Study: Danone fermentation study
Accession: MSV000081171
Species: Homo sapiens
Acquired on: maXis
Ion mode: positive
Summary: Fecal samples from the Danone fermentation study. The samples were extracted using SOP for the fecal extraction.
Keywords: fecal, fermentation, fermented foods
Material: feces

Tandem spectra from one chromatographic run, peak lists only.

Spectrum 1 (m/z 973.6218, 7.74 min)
(302.6782 63)
(323.0882 100)
(367.1140 115)
(401.2923 148)
(411.1394 145)
(447.2314 63)
(455.1681 89)
(490.3535 64)
(533.3625 225)
(577.3926 103)
(621.4229 110)
(952.6476 85)
(969.6603 82)
(973.6255 1000)

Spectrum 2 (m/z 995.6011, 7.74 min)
(81.0721 38)
(86.0687 31)
(163.0733 34)
(195.1045 32)
(273.2523 35)
(337.0972 46)
(523.3738 29)
(551.3090 37)
(616.4667 32)
(685.3721 29)
(896.0207 30)
(931.5035 32)
(993.6868 67)
(995.6011 1000)

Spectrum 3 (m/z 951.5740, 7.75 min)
(174.0048 27)
(197.1073 29)
(258.0828 27)
(287.1952 63)
(370.1481 28)
(378.2124 27)
(470.9635 31)
(610.3365 36)
(713.3721 49)
(763.2190 35)
(946.9260 27)
(947.2351 40)
(947.5652 34)
(951.5850 1000)

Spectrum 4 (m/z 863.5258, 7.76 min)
(149.0455 38)
(173.1382 51)
(292.2377 40)
(401.2875 47)
(490.3374 61)
(549.3884 43)
(551.2749 45)
(551.3187 186)
(553.3219 45)
(645.7333 39)
(803.5325 39)
(859.6052 50)
(860.5937 50)
(863.5242 1000)

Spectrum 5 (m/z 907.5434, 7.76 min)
(169.0280 55)
(213.1261 32)
(427.1716 30)
(439.2926 34)
(449.3083 30)
(593.2727 32)
(593.3273 78)
(594.3464 40)
(745.7304 37)
(809.7943 33)
(903.5834 34)
(904.6376 42)
(905.6136 53)
(907.5487 1000)

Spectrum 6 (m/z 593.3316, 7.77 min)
(104.0960 77)
(108.0861 61)
(139.1134 57)
(178.1312 57)
(310.3112 126)
(311.3071 61)
(316.0998 61)
(463.1964 62)
(537.2591 99)
(582.9029 57)
(590.3203 56)
(591.3831 95)
(591.4193 84)
(593.3288 1000)

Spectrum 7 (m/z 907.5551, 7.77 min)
(174.1069 32)
(177.1180 38)
(230.0115 31)
(357.2621 26)
(360.7379 25)
(446.3150 27)
(459.1472 27)
(483.3813 34)
(529.1230 29)
(593.3258 64)
(904.5761 26)
(905.5048 26)
(905.5795 45)
(907.5457 1000)

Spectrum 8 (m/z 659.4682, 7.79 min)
(89.0612 127)
(101.0844 104)
(117.0900 1000)
(175.1353 355)
(186.1226 321)
(215.1435 211)
(233.1789 175)
(244.1651 127)
(389.2376 113)
(401.2792 101)
(643.4355 192)
(656.4333 118)
(657.3776 155)
(657.4484 223)

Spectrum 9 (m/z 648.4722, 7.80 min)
(117.0890 250)
(118.0935 111)
(137.1122 86)
(146.1116 90)
(175.1353 197)
(186.0992 73)
(195.1461 94)
(233.1736 97)
(291.2172 87)
(337.1041 1000)
(338.1020 98)
(407.3046 135)
(645.4133 73)
(645.4821 108)

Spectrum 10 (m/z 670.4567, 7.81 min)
(81.0307 61)
(117.0941 67)
(175.1362 41)
(215.1537 42)
(233.1718 34)
(339.7260 21)
(541.7590 20)
(661.4258 35)
(667.4053 39)
(667.5098 127)
(667.9843 62)
(668.3870 26)
(668.4922 58)
(670.4570 1000)

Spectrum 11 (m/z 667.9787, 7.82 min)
(117.0932 248)
(148.1260 105)
(175.1347 208)
(215.1475 166)
(233.1755 145)
(273.1878 109)
(291.2191 137)
(302.2078 147)
(401.2873 111)
(664.4395 153)
(665.3293 103)
(665.4371 1000)
(666.4404 305)
(667.9772 313)

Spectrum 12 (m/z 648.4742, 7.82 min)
(89.0590 52)
(99.0786 64)
(115.0747 114)
(117.0909 291)
(118.0965 72)
(146.1092 66)
(175.1338 407)
(204.1521 59)
(233.1751 167)
(291.2112 54)
(337.1046 1000)
(641.4040 96)
(645.4516 78)
(646.4824 87)

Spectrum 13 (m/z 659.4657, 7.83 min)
(81.0307 246)
(101.0970 196)
(117.0912 1000)
(118.0961 183)
(157.1039 254)
(175.1323 586)
(186.1255 836)
(215.1456 610)
(233.1739 306)
(244.1667 269)
(291.2152 226)
(349.2577 164)
(657.4581 172)
(659.4670 190)

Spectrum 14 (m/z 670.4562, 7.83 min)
(101.0710 31)
(117.0898 69)
(175.1342 54)
(186.1202 56)
(215.1456 43)
(244.1659 30)
(273.1862 41)
(563.3749 26)
(659.4677 33)
(667.5203 94)
(667.9787 32)
(668.4045 43)
(668.4904 104)
(670.4562 1000)

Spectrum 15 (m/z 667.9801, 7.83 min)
(99.0800 198)
(117.0907 591)
(175.1333 390)
(186.1241 207)
(215.1471 189)
(233.1705 186)
(244.1653 341)
(302.2036 341)
(389.2466 211)
(419.2209 192)
(659.4631 520)
(665.4386 1000)
(666.4379 901)
(667.9788 616)

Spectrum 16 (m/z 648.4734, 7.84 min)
(99.0791 102)
(108.0863 127)
(115.0722 96)
(117.0899 249)
(146.1105 70)
(166.1281 68)
(175.1306 263)
(176.1402 60)
(195.1492 61)
(204.1544 82)
(233.1768 114)
(262.2049 65)
(337.1053 1000)
(338.1109 155)

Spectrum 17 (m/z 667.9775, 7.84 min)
(117.0935 211)
(157.0986 150)
(175.1375 220)
(215.1449 259)
(244.1673 349)
(273.1833 143)
(312.2947 133)
(357.2534 167)
(365.1304 169)
(401.2777 133)
(659.4692 252)
(665.4373 1000)
(666.4491 305)
(667.9742 240)

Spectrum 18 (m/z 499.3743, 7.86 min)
(107.0864 57)
(109.0985 37)
(153.0897 35)
(191.0967 42)
(217.0357 37)
(226.1470 41)
(302.8249 40)
(397.2211 44)
(405.3690 41)
(421.3684 45)
(465.3833 37)
(496.3800 55)
(497.3629 126)
(499.3797 1000)

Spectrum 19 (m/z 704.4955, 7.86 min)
(101.0956 174)
(119.0868 190)
(130.0974 165)
(138.0920 223)
(156.1031 229)
(337.1069 155)
(365.1366 726)
(401.2845 210)
(540.4071 155)
(540.4603 829)
(541.4458 168)
(542.4385 1000)
(543.4437 371)
(702.5106 277)

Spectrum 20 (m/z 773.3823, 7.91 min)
(184.0715 370)
(199.1405 204)
(331.1012 156)
(337.1029 356)
(349.2634 170)
(357.2558 244)
(378.0802 161)
(445.2417 161)
(769.5798 187)
(770.4896 165)
(770.5481 222)
(770.6059 183)
(771.4794 326)
(773.3781 1000)

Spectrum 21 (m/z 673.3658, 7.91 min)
(305.1344 31)
(337.1042 36)
(363.2232 42)
(407.2051 184)
(663.9304 31)
(669.4535 85)
(669.8661 40)
(669.9501 204)
(670.4557 919)
(670.9594 638)
(671.3991 69)
(671.4603 214)
(671.5275 39)
(673.3679 1000)

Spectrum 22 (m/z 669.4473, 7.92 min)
(99.0802 111)
(117.0909 124)
(278.9911 199)
(365.1345 161)
(389.2521 99)
(407.2003 342)
(543.2340 138)
(617.3002 94)
(659.4750 189)
(659.9852 94)
(666.4396 314)
(667.4006 128)
(667.4846 298)
(669.4473 1000)

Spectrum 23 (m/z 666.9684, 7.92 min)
(117.0898 340)
(157.1267 84)
(186.1208 115)
(196.1353 82)
(204.9859 92)
(273.1957 143)
(278.9861 84)
(325.1917 86)
(357.2771 82)
(401.2162 94)
(402.2898 82)
(447.2874 99)
(664.4315 157)
(665.4371 1000)

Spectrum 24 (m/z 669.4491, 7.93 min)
(87.0480 91)
(117.0900 188)
(175.1318 89)
(325.1915 95)
(357.2734 91)
(401.2889 95)
(407.1988 113)
(504.3206 85)
(658.4523 105)
(666.4343 224)
(667.3903 91)
(667.4733 358)
(667.5153 196)
(669.4516 1000)

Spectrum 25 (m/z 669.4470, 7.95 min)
(90.9787 74)
(157.1011 107)
(186.1242 69)
(244.1642 81)
(326.2016 70)
(358.2722 69)
(365.1556 69)
(663.5276 69)
(666.4382 326)
(666.9759 114)
(667.4339 106)
(667.4777 252)
(667.5164 194)
(669.4527 1000)

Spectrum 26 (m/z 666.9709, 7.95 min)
(147.1190 65)
(215.0138 80)
(311.2194 78)
(311.3054 152)
(357.2600 283)
(358.2656 117)
(365.1230 107)
(553.3445 69)
(663.4940 96)
(663.5576 89)
(664.4313 89)
(664.4683 115)
(665.4347 1000)
(666.9724 204)

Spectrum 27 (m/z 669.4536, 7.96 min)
(117.0852 141)
(175.1348 135)
(301.2332 109)
(311.2944 109)
(331.2030 118)
(358.2638 155)
(401.2226 158)
(407.2057 111)
(457.2881 111)
(601.4218 111)
(666.4406 290)
(666.6296 121)
(667.4723 234)
(669.4458 1000)

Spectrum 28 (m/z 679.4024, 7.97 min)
(117.0917 433)
(175.1339 223)
(184.8276 90)
(204.1559 155)
(233.1739 162)
(291.2164 186)
(333.2037 83)
(337.1044 591)
(365.1365 1000)
(366.1411 177)
(451.3364 83)
(677.4184 212)
(677.4586 210)
(679.3983 833)

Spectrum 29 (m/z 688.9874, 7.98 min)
(117.0891 391)
(169.0144 238)
(175.1319 228)
(186.1224 456)
(215.1577 228)
(244.1656 285)
(270.7131 285)
(273.1865 352)
(302.7202 235)
(389.2566 228)
(479.2668 210)
(531.3761 253)
(685.4911 270)
(687.4161 1000)

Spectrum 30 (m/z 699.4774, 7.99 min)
(81.0323 30)
(87.0424 31)
(95.0866 39)
(117.0879 63)
(175.1303 41)
(215.1456 86)
(233.1780 59)
(244.1611 75)
(445.2752 34)
(472.3134 31)
(696.9122 43)
(696.9937 52)
(697.5023 88)
(699.4772 1000)

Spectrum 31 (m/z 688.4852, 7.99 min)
(81.0313 166)
(117.0909 1000)
(133.0895 186)
(175.1352 349)
(186.1258 183)
(215.1449 236)
(233.1775 588)
(244.1674 385)
(313.2406 216)
(479.2644 199)
(480.2685 173)
(497.2780 159)
(685.4338 156)
(686.4450 183)

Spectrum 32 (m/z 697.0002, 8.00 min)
(81.0314 286)
(117.0878 683)
(175.1344 571)
(186.1222 776)
(215.1451 541)
(243.1444 292)
(273.1836 416)
(389.2495 298)
(447.2828 373)
(621.4069 261)
(693.4637 441)
(694.6310 286)
(695.4765 360)
(697.0049 1000)

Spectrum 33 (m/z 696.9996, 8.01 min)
(81.0313 448)
(117.0904 497)
(175.1335 648)
(215.1584 248)
(273.1913 1000)
(291.2179 273)
(313.2669 261)
(331.2278 297)
(633.4883 285)
(688.9875 248)
(693.9489 315)
(694.5381 321)
(695.4605 248)
(697.0015 994)

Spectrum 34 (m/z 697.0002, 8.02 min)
(115.0715 174)
(117.0898 474)
(175.1321 461)
(186.1266 213)
(233.1740 158)
(234.1740 139)
(237.0749 142)
(244.1716 465)
(282.1902 177)
(302.2085 226)
(679.4574 216)
(693.4808 177)
(694.5244 323)
(697.0029 1000)

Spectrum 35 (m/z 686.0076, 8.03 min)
(115.0742 268)
(117.0913 1000)
(175.1308 578)
(186.1261 712)
(206.1446 254)
(233.1732 185)
(244.1687 168)
(273.1866 285)
(291.2148 154)
(302.7175 171)
(358.2610 145)
(389.2517 273)
(447.2946 171)
(563.3701 177)

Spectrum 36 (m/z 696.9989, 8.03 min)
(81.0313 269)
(101.0979 278)
(117.0888 533)
(175.1331 439)
(186.1249 684)
(215.1437 863)
(233.1750 377)
(244.1651 316)
(273.1965 453)
(332.2331 340)
(447.2908 283)
(505.3360 335)
(563.3726 297)
(696.9991 1000)

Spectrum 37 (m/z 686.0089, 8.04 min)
(115.0717 250)
(117.0889 806)
(175.1365 418)
(186.1223 1000)
(215.1478 421)
(233.1770 566)
(244.1705 270)
(255.1582 243)
(273.1878 428)
(302.2084 263)
(389.2548 349)
(506.3328 220)
(563.3841 296)
(621.4145 250)

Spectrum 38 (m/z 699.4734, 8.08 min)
(81.0297 37)
(117.0936 30)
(175.1313 74)
(215.1446 58)
(233.1713 54)
(331.2206 30)
(389.2396 30)
(448.2944 38)
(563.3699 37)
(695.9969 41)
(696.4866 32)
(697.0005 130)
(697.5040 63)
(699.4805 1000)

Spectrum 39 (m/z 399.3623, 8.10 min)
(125.0617 237)
(151.0541 263)
(159.1138 205)
(161.1336 263)
(174.9878 205)
(175.1484 346)
(210.1237 199)
(213.0343 199)
(241.1968 314)
(339.3104 231)
(381.3559 1000)
(382.3695 237)
(383.3358 301)
(397.3440 429)

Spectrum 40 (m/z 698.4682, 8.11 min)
(115.0711 109)
(117.0902 114)
(233.1725 121)
(247.2059 102)
(272.1825 118)
(288.1668 121)
(329.1974 111)
(506.3316 178)
(695.4616 220)
(695.5319 178)
(695.9900 114)
(696.4902 171)
(696.5201 154)
(698.4687 1000)

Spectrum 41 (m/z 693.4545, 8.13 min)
(81.0324 54)
(99.0795 97)
(115.0714 115)
(166.1439 69)
(215.1436 61)
(243.1623 75)
(273.6938 73)
(302.7090 56)
(330.2339 69)
(358.2895 64)
(437.2018 57)
(619.4097 56)
(691.4514 212)
(693.4601 1000)

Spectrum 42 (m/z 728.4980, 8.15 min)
(117.0921 161)
(331.2236 87)
(444.7866 65)
(505.8681 70)
(724.4531 78)
(724.6055 221)
(724.9705 192)
(725.4708 129)
(725.6049 189)
(725.8757 70)
(725.9998 161)
(726.4936 125)
(726.5483 125)
(728.4999 1000)

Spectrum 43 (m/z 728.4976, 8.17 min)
(117.0919 88)
(157.1193 43)
(175.1354 47)
(215.1452 58)
(244.1673 65)
(717.5000 47)
(724.6090 47)
(724.9777 61)
(725.5536 40)
(725.6115 82)
(726.0175 118)
(726.4287 42)
(726.5184 92)
(728.4976 1000)

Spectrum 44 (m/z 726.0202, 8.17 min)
(101.0951 253)
(117.0899 224)
(175.1271 216)
(242.1905 208)
(323.0950 192)
(621.3341 428)
(685.4634 176)
(723.0042 261)
(723.3970 694)
(723.5005 343)
(723.5975 739)
(724.3946 318)
(724.4651 510)
(726.0184 1000)

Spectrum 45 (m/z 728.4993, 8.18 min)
(99.0816 37)
(117.0896 38)
(175.1359 35)
(273.1860 33)
(302.2107 54)
(337.2397 27)
(717.5060 38)
(724.5055 28)
(725.4765 55)
(725.5195 35)
(726.0156 134)
(726.4568 30)
(726.5246 139)
(728.4992 1000)

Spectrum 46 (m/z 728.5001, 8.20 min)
(87.0419 24)
(115.0734 27)
(117.0905 99)
(175.1262 32)
(186.1207 24)
(244.1651 29)
(273.1903 26)
(329.1818 23)
(389.2863 26)
(447.2797 23)
(725.5054 25)
(726.0245 146)
(726.5232 103)
(728.4975 1000)

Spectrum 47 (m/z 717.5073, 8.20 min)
(81.0310 282)
(101.0950 174)
(117.0904 1000)
(175.1315 263)
(186.1254 475)
(215.1449 652)
(233.1757 384)
(244.1709 388)
(273.1894 237)
(302.2078 341)
(311.2106 165)
(447.2878 172)
(551.3880 161)
(564.3800 142)

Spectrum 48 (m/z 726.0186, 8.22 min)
(117.0889 852)
(175.1319 231)
(215.1489 379)
(273.1849 445)
(291.2166 220)
(389.2532 297)
(563.3768 247)
(717.5049 223)
(718.0139 261)
(722.5941 269)
(723.3895 687)
(723.4712 258)
(724.4688 585)
(726.0257 1000)

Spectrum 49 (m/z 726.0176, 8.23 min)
(108.0875 406)
(117.0895 1000)
(175.1331 827)
(233.1715 389)
(331.2334 313)
(447.2944 615)
(505.3335 309)
(621.4325 392)
(722.5889 489)
(723.4012 697)
(723.5999 532)
(724.3997 525)
(724.4655 712)
(726.0211 985)

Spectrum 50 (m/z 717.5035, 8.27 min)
(115.0727 533)
(117.0899 561)
(157.1014 347)
(157.1215 406)
(175.1312 1000)
(185.1172 517)
(186.1230 777)
(214.1369 353)
(215.1441 477)
(233.1737 362)
(244.1642 520)
(505.3424 282)
(621.4191 412)
(679.4578 272)

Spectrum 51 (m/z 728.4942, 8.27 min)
(115.0759 48)
(175.1299 50)
(215.1477 38)
(244.1648 48)
(447.2914 39)
(505.3365 36)
(724.4525 36)
(724.9719 36)
(725.0036 36)
(725.4639 47)
(726.0287 90)
(726.4319 42)
(726.5164 123)
(728.4989 1000)

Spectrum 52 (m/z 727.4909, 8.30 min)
(99.0774 140)
(108.0869 102)
(115.0756 223)
(117.0912 112)
(175.1312 175)
(214.1370 103)
(389.2610 103)
(505.3385 135)
(724.4647 184)
(724.5511 153)
(724.9700 162)
(725.0250 114)
(725.4186 103)
(727.4974 1000)

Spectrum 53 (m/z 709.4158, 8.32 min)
(87.0465 67)
(108.0870 87)
(115.0744 85)
(117.0881 82)
(337.1030 106)
(339.1127 77)
(365.1363 91)
(366.1382 103)
(580.2817 71)
(653.3357 87)
(706.4722 108)
(707.3930 464)
(707.4874 203)
(709.4169 1000)

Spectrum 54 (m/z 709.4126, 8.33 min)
(175.1263 30)
(233.1754 36)
(337.1068 31)
(365.1330 51)
(397.3838 32)
(579.2724 32)
(615.3693 34)
(633.3246 41)
(651.3305 50)
(653.3604 70)
(707.4004 353)
(707.4755 107)
(707.6088 38)
(709.4121 1000)

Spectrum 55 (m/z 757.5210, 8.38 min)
(117.0919 48)
(175.1304 26)
(186.1247 19)
(215.1420 21)
(233.1755 26)
(244.1668 50)
(331.2274 19)
(365.1346 33)
(447.2892 47)
(563.3840 23)
(754.9749 17)
(755.0495 185)
(755.5530 146)
(757.5199 1000)

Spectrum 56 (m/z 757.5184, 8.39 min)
(117.0895 33)
(175.1376 26)
(215.1426 37)
(233.1723 23)
(244.1679 25)
(331.2256 28)
(389.2456 22)
(447.2842 21)
(505.3248 21)
(563.3778 21)
(746.5214 26)
(755.0399 138)
(755.5485 111)
(757.5199 1000)

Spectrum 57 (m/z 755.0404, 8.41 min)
(117.0917 196)
(175.1317 307)
(186.1224 154)
(215.1473 202)
(233.1744 193)
(244.1659 172)
(273.1894 266)
(389.2515 195)
(447.2967 177)
(505.3387 392)
(563.3716 188)
(746.5165 218)
(752.5596 140)
(755.0399 1000)

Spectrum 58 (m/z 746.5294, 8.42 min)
(99.0801 386)
(101.0967 337)
(117.0904 1000)
(157.1211 354)
(175.1332 750)
(186.1259 390)
(215.1456 479)
(233.1740 479)
(244.1660 724)
(273.1829 697)
(302.2106 451)
(389.2564 374)
(447.2962 389)
(744.8366 306)

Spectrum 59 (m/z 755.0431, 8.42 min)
(99.0801 166)
(115.0727 152)
(117.0909 243)
(175.1315 177)
(186.1254 158)
(331.2294 127)
(360.7520 115)
(389.2522 260)
(505.3349 171)
(563.3791 127)
(679.4507 117)
(746.5254 149)
(747.0311 195)
(755.0415 1000)

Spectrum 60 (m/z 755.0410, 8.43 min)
(117.0903 327)
(175.1322 275)
(233.1747 177)
(244.1643 248)
(273.1853 172)
(331.2243 331)
(447.2946 259)
(505.3326 416)
(563.3769 179)
(621.4277 179)
(746.5262 250)
(747.0291 181)
(753.4865 163)
(755.0438 1000)

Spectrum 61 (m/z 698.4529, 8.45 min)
(87.0433 192)
(200.1237 38)
(203.1305 50)
(229.1422 93)
(258.1609 56)
(271.1563 34)
(675.4485 57)
(675.9420 37)
(691.1049 33)
(695.5617 41)
(695.9149 45)
(695.9763 285)
(696.4828 261)
(698.4521 1000)

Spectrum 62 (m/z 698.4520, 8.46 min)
(81.0272 31)
(87.0424 185)
(117.0912 49)
(184.0734 32)
(200.1183 44)
(229.1406 37)
(313.2706 33)
(341.1997 57)
(359.2008 33)
(675.4446 44)
(695.5208 54)
(695.9804 190)
(696.4724 191)
(698.4516 1000)

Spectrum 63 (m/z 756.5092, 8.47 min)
(99.0809 100)
(115.0751 99)
(117.0894 282)
(175.1356 152)
(215.1420 159)
(273.1859 77)
(331.2244 69)
(389.2484 60)
(563.3778 62)
(621.4145 93)
(679.4734 85)
(754.0383 107)
(754.5325 228)
(756.5092 1000)

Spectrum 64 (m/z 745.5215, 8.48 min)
(99.0799 424)
(115.0749 708)
(117.0901 523)
(175.1317 1000)
(186.1241 645)
(233.1758 612)
(273.1864 829)
(302.2095 385)
(387.2324 401)
(621.4148 493)
(742.5011 711)
(742.9957 878)
(743.5093 628)
(745.5224 947)

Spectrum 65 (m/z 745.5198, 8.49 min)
(81.0298 281)
(117.0886 532)
(175.1329 246)
(185.1167 264)
(186.1222 296)
(215.1442 291)
(233.1717 216)
(447.2990 229)
(742.4954 1000)
(743.0060 501)
(743.1777 184)
(743.5081 512)
(743.5677 204)
(745.5216 571)

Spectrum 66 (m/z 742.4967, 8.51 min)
(81.0303 96)
(87.0449 117)
(99.0814 161)
(117.0903 184)
(157.1218 121)
(233.1730 112)
(389.2607 102)
(445.2782 102)
(505.3313 107)
(679.4548 113)
(737.5212 127)
(740.0212 111)
(740.5157 199)
(742.4969 1000)

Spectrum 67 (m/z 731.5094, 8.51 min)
(81.0306 330)
(87.0451 639)
(101.0947 479)
(108.0872 256)
(117.0906 688)
(137.1087 318)
(175.1311 716)
(233.1735 481)
(568.4969 1000)
(569.4993 485)
(621.4103 259)
(728.4963 481)
(729.0035 343)
(729.5084 275)

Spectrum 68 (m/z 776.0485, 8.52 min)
(115.0766 195)
(117.0900 913)
(157.1281 154)
(159.1411 156)
(175.1328 1000)
(184.0742 247)
(186.1255 252)
(215.1464 228)
(233.1784 219)
(270.7101 132)
(273.1874 390)
(389.2652 169)
(505.3331 239)
(773.5377 161)

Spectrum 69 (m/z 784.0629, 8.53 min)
(81.0295 270)
(99.0801 211)
(117.0907 276)
(118.0914 255)
(175.1290 205)
(186.1230 214)
(244.1702 297)
(273.1861 255)
(365.1433 214)
(445.2311 175)
(737.5082 214)
(775.5515 223)
(781.5786 314)
(784.0629 1000)

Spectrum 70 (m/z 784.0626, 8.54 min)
(117.0907 168)
(157.1186 127)
(175.1394 129)
(233.1757 189)
(260.2364 123)
(273.1883 138)
(331.2037 192)
(429.2823 143)
(621.4167 194)
(776.0571 175)
(781.5357 122)
(781.6011 212)
(782.0890 141)
(784.0627 1000)

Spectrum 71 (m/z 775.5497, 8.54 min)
(81.0314 351)
(99.0799 215)
(117.0908 1000)
(175.1314 761)
(186.1214 245)
(215.1424 512)
(233.1717 534)
(244.1678 488)
(273.1859 281)
(313.1938 317)
(389.2526 187)
(447.2914 309)
(621.4147 169)
(679.4481 177)

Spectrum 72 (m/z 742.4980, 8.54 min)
(87.0442 253)
(117.0899 157)
(175.1348 208)
(438.2870 110)
(438.7940 109)
(447.2937 103)
(505.3336 103)
(563.3832 146)
(621.4158 122)
(737.4981 139)
(739.0214 98)
(740.0201 369)
(740.5202 302)
(742.4972 1000)

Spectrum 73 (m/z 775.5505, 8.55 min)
(117.0911 991)
(175.1324 1000)
(186.1250 254)
(215.1438 509)
(233.1775 444)
(244.1643 583)
(273.1870 528)
(302.2064 240)
(302.7111 247)
(331.2271 211)
(389.2509 265)
(447.2946 193)
(505.3332 211)
(563.3768 275)

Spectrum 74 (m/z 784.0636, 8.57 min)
(117.0919 378)
(175.1312 276)
(233.1750 180)
(273.1877 98)
(302.2101 127)
(331.2367 99)
(389.2510 97)
(447.2925 149)
(505.3373 168)
(563.3755 135)
(621.4279 177)
(737.5014 132)
(781.5872 218)
(784.0667 1000)

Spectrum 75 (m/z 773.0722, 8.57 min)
(99.0802 274)
(117.0903 1000)
(175.1324 720)
(186.1237 674)
(215.1445 475)
(233.1753 648)
(244.1664 596)
(273.1862 407)
(291.2166 266)
(331.2326 244)
(447.2905 349)
(563.3769 312)
(621.4205 284)
(679.4599 267)

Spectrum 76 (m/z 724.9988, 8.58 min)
(87.0434 1000)
(101.0942 229)
(108.0860 234)
(117.0907 655)
(175.1325 704)
(203.1268 176)
(233.1728 250)
(291.2186 184)
(337.1082 150)
(704.4794 160)
(704.9662 164)
(721.4880 198)
(722.5273 292)
(724.9924 591)

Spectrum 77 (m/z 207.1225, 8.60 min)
(83.0614 103)
(84.0673 19)
(124.0879 71)
(125.0713 30)
(126.0777 25)
(148.0855 118)
(164.0787 19)
(165.1126 523)
(166.0703 26)
(166.0956 127)
(166.1151 84)
(167.1001 46)
(189.0865 26)
(207.1228 1000)

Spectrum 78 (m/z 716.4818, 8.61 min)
(81.0327 171)
(87.0257 126)
(87.0456 1000)
(101.0939 121)
(145.0845 196)
(175.1306 101)
(200.1240 317)
(203.1228 312)
(233.1682 108)
(258.1609 218)
(554.4839 173)
(555.4768 115)
(713.7496 108)
(713.9708 115)

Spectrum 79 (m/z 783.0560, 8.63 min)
(115.0744 656)
(117.0908 977)
(175.1319 652)
(233.1749 880)
(244.1701 896)
(302.2115 680)
(337.1056 618)
(389.2579 873)
(447.2937 903)
(505.3369 1000)
(563.3776 977)
(621.4166 614)
(679.4614 780)
(783.0579 680)

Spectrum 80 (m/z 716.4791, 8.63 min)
(87.0442 1000)
(117.0885 148)
(175.1379 248)
(200.1191 288)
(203.1251 380)
(233.1798 127)
(255.1592 127)
(261.1672 340)
(262.1680 146)
(287.1866 132)
(552.4916 156)
(554.4767 129)
(713.5324 170)
(714.5512 243)

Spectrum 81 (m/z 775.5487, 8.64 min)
(87.0437 312)
(99.0798 374)
(101.0950 418)
(115.0752 464)
(117.0888 1000)
(175.1335 707)
(186.1232 672)
(215.1460 504)
(244.1662 500)
(273.1851 404)
(447.2914 582)
(505.3381 407)
(563.3791 312)
(772.5163 356)

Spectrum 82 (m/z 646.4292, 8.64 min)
(115.0820 62)
(157.1188 147)
(175.1201 63)
(264.1868 67)
(337.1042 439)
(338.1131 97)
(365.1327 108)
(477.3494 84)
(623.4059 111)
(625.9138 79)
(642.7505 62)
(643.9280 81)
(644.4858 149)
(646.4261 1000)

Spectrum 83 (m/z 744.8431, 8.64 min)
(87.0426 138)
(117.0924 239)
(267.1782 113)
(302.2106 117)
(447.2882 142)
(496.3272 96)
(505.3416 134)
(621.4127 113)
(679.4631 153)
(737.5073 117)
(741.5507 111)
(742.5385 155)
(743.1866 223)
(744.8445 1000)

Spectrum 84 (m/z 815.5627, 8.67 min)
(175.1349 74)
(187.1238 57)
(233.1729 88)
(236.1522 55)
(244.1635 49)
(252.2684 58)
(264.2713 68)
(273.1888 84)
(337.1064 113)
(812.5310 61)
(812.6092 63)
(813.0894 172)
(813.5789 208)
(815.5636 1000)

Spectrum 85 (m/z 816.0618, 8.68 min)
(175.1331 48)
(186.1185 43)
(264.2715 35)
(337.1026 65)
(360.2545 39)
(563.3497 39)
(804.5664 38)
(812.5428 42)
(812.5922 46)
(813.0836 161)
(813.5842 171)
(814.0855 87)
(814.5400 65)
(816.0648 1000)

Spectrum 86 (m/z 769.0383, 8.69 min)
(117.0915 156)
(186.1254 198)
(195.1528 183)
(203.1285 210)
(233.1771 186)
(234.1779 153)
(349.2578 240)
(621.4269 168)
(679.4611 195)
(749.0150 249)
(765.5076 273)
(766.5679 327)
(767.5068 258)
(769.0372 1000)

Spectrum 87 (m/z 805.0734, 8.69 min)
(117.0906 1000)
(135.0988 124)
(157.1051 119)
(166.0849 129)
(175.1313 406)
(186.1251 159)
(215.1412 187)
(233.1769 283)
(244.1662 201)
(429.2841 164)
(795.5474 173)
(801.5536 152)
(801.5853 152)
(803.5222 152)

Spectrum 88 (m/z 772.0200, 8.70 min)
(87.0426 192)
(115.0750 124)
(117.0898 178)
(157.1225 84)
(175.1325 94)
(200.1219 99)
(447.2883 86)
(621.4173 101)
(748.5121 108)
(769.0436 143)
(769.5453 281)
(770.0519 118)
(770.5189 207)
(772.0180 1000)

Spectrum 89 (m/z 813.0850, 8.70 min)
(81.0288 164)
(117.0891 258)
(175.1333 159)
(215.1470 202)
(273.1842 102)
(313.2075 98)
(505.3386 139)
(616.6012 119)
(621.4511 99)
(796.6697 117)
(809.4749 321)
(810.4675 124)
(811.5458 137)
(813.0867 1000)

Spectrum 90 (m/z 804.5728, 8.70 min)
(81.0313 280)
(117.0908 1000)
(175.1327 573)
(186.1230 348)
(215.1435 408)
(233.1762 332)
(244.1654 454)
(273.1841 277)
(302.2048 361)
(389.2513 209)
(505.3359 326)
(679.4608 266)
(795.5310 228)
(802.5777 239)

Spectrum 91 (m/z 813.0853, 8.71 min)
(117.0902 182)
(175.1333 263)
(233.1755 95)
(244.1672 172)
(255.1587 115)
(273.1853 136)
(389.2555 130)
(447.2913 181)
(505.3354 131)
(810.5756 103)
(810.6073 97)
(811.0978 173)
(811.5648 120)
(813.0833 1000)
